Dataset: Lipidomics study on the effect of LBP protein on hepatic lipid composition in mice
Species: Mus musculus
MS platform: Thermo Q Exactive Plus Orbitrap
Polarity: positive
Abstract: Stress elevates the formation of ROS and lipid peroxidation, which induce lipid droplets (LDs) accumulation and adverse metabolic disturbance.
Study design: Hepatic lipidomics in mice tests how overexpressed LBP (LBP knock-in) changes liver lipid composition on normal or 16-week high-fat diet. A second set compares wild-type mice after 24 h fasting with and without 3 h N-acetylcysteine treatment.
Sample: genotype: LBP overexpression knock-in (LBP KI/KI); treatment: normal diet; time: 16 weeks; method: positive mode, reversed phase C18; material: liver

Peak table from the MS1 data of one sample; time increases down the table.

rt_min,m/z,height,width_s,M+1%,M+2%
16.93,570.4601,1.6e5,9,-,-
16.93,316.2860,1.6e5,11,-,-
16.93,656.5860,1.5e5,7,-,-
16.93,330.3017,1.3e5,7,-,-
16.96,909.7353,7.4e5,5,65,37
16.96,983.8063,6.6e5,11,75,-
16.96,612.5594,5.4e5,13,-,-
16.96,229.1447,4.9e5,12,-,-
16.96,943.8547,4.1e5,11,-,-
16.96,628.5548,3.9e5,11,-,-
16.96,1036.9325,3.4e5,8,74,-
16.96,482.4075,3.0e5,9,-,-
16.96,222.1979,2.8e5,7,-,-
16.96,215.1290,2.7e5,8,-,-
16.96,1022.9173,2.7e5,8,95,-
16.96,298.2472,1.9e5,11,-,-
16.96,999.9171,1.9e5,8,-,-
16.96,213.1132,1.8e5,9,-,-
16.96,271.1914,1.8e5,8,-,-
16.96,474.3816,1.7e5,9,-,-
16.96,253.1809,1.7e5,9,-,-
16.96,341.2334,1.6e5,9,-,-
16.96,277.9114,1.5e5,8,-,-
16.96,243.1602,1.4e5,8,-,-
16.96,344.2295,1.4e5,9,-,-
16.96,221.1547,1.2e5,7,-,-
16.98,974.7690,2.4e5,7,-,-
16.98,281.2122,1.9e5,8,-,-
16.98,255.1603,1.4e5,8,-,-
17.00,885.7909,5.7e5,9,-,-
17.00,764.5786,3.4e5,9,-,-
17.00,502.4123,2.2e5,11,-,-
17.00,945.7914,2.2e5,5,-,-
17.00,390.3233,1.8e5,9,-,-
17.00,275.2019,1.5e5,9,-,-
17.00,290.1612,1.5e5,8,-,-
17.00,307.1917,1.5e5,8,-,-
17.00,341.2702,1.1e5,8,-,-
17.02,873.7766,1.5e6,5,-,-
17.02,269.2275,1.1e6,4,-,-
17.02,899.7930,8.8e5,4,-,-
17.02,586.5437,1.9e5,9,-,-
17.02,758.2248,1.4e5,8,-,-
17.04,1648.4547,1.3e6,4,-,-
17.04,684.2066,5.9e5,13,-,-
17.06,877.7279,2.1e6,4,-,-
17.06,871.7201,2.0e6,9,59,-
17.06,1767.5514,1.8e6,9,-,-
17.06,225.9524,1.6e6,6,-,-
17.06,391.2859,9.9e5,232,-,-
17.06,663.4575,7.4e5,27,-,-
17.08,225.7081,1.5e6,6,-,-
17.08,225.9588,1.1e6,4,-,-
17.08,279.1603,8.7e5,28,-,-
17.10,523.4746,1.7e6,6,-,-
17.10,825.2187,1.3e6,7,-,-
17.10,339.2907,9.6e5,9,-,-
17.10,580.5396,8.4e5,6,-,-
17.12,752.7518,1.7e6,4,-,-
17.12,355.2858,1.0e6,221,-,-
17.12,575.5053,1.0e6,7,-,-
17.18,981.8716,6.2e5,9,-,-
17.18,901.8093,6.1e5,7,-,-
17.21,921.7923,1.2e6,7,66,26
17.21,942.8523,1.0e6,7,60,-
17.21,959.8087,8.4e5,8,65,-
17.21,1676.4998,4.3e5,5,141,-
17.21,750.5623,3.7e5,9,47,-
17.21,235.2067,3.2e5,9,-,-
17.21,1006.8831,3.1e5,7,100,-
17.21,317.1461,2.8e5,8,-,-
17.21,526.4342,2.4e5,9,-,-
17.21,516.4286,2.1e5,9,-,-
17.21,380.2152,1.9e5,5,-,-
17.21,424.3650,1.8e5,5,-,-
17.21,288.9229,1.8e5,7,-,-
17.21,241.2172,1.7e5,7,-,-
17.21,223.1338,1.7e5,7,-,-
17.21,338.3429,1.6e5,7,-,-
17.21,383.3181,1.5e5,8,-,-
17.21,394.3545,1.4e5,7,-,-
17.21,241.1444,1.4e5,7,-,-
17.21,281.1759,1.3e5,7,-,-
17.21,371.2806,1.2e5,7,-,-
17.21,325.2022,1.2e5,7,-,-
17.23,565.5217,1.9e6,5,47,-
17.23,859.7194,1.5e6,5,60,-
17.23,860.8106,1.2e6,5,71,-
17.23,834.7948,9.6e5,7,-,-
17.23,1650.4835,9.4e5,5,117,-
17.23,209.6940,7.8e5,5,-,-
17.23,944.8658,6.4e5,7,72,-
17.23,885.7348,5.6e5,5,-,-
17.23,1666.5028,5.4e5,7,-,-
17.23,209.9448,4.2e5,5,-,-
17.23,797.7464,3.6e5,9,-,-
17.23,270.2155,1.9e5,7,-,-
17.23,362.2916,1.7e5,8,-,-
17.23,502.3766,1.6e5,7,-,-
17.23,460.3653,1.5e5,7,-,-
